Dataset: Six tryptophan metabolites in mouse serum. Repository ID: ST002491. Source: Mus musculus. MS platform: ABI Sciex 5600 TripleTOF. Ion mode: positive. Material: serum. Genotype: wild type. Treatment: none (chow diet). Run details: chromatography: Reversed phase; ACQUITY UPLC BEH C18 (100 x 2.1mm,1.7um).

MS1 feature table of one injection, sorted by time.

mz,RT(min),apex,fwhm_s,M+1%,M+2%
204.1219,6.43,2.0e2,13,-,-
165.0893,6.43,7.7e1,26,-,-
610.3552,6.48,1.1e3,26,40,-
194.1156,6.48,2.3e2,18,-,-
141.0902,6.48,1.7e2,16,-,-
571.7976,6.48,1.6e2,18,-,-
309.2039,6.48,1.4e2,62,-,-
566.3291,6.48,1.1e2,16,-,-
84.9593,6.48,8.9e1,26,-,-
272.0339,6.52,1.0e3,13,-,-
263.0863,6.52,8.0e2,13,-,-
125.0588,6.52,6.8e2,10,-,-
818.4760,6.52,6.2e2,18,-,-
573.1549,6.52,4.4e2,8,-,-
835.3650,6.52,1.4e2,16,-,-
399.2523,6.52,9.7e1,18,-,-
188.0702,6.56,1.2e3,10,-,-
208.0958,6.56,8.3e2,10,-,-
183.0998,6.56,8.2e2,10,-,-
255.0555,6.56,7.7e2,18,-,-
226.1046,6.56,5.2e2,16,-,-
225.1090,6.56,4.0e2,10,-,-
930.5502,6.56,3.2e2,18,-,-
299.1436,6.56,3.0e2,10,-,-
253.1068,6.56,2.7e2,16,-,-
538.8232,6.56,2.4e2,13,-,-
361.2337,6.56,1.9e2,31,-,-
173.0785,6.56,1.9e2,31,-,-
249.1839,6.56,1.5e2,57,-,-
55.9339,6.56,1.1e2,28,-,-
404.7502,6.56,5.7e1,18,-,-
72.9365,6.61,1.1e2,80,-,-
525.2880,6.65,1.3e3,8,-,-
327.0750,6.65,5.4e2,16,-,-
355.2325,6.65,3.5e2,13,-,-
130.0647,6.65,3.3e2,21,-,-
277.1030,6.65,3.1e2,16,-,-
616.3391,6.65,2.2e2,21,-,-
959.5460,6.65,1.8e2,26,-,-
249.1114,6.65,8.3e1,23,-,-
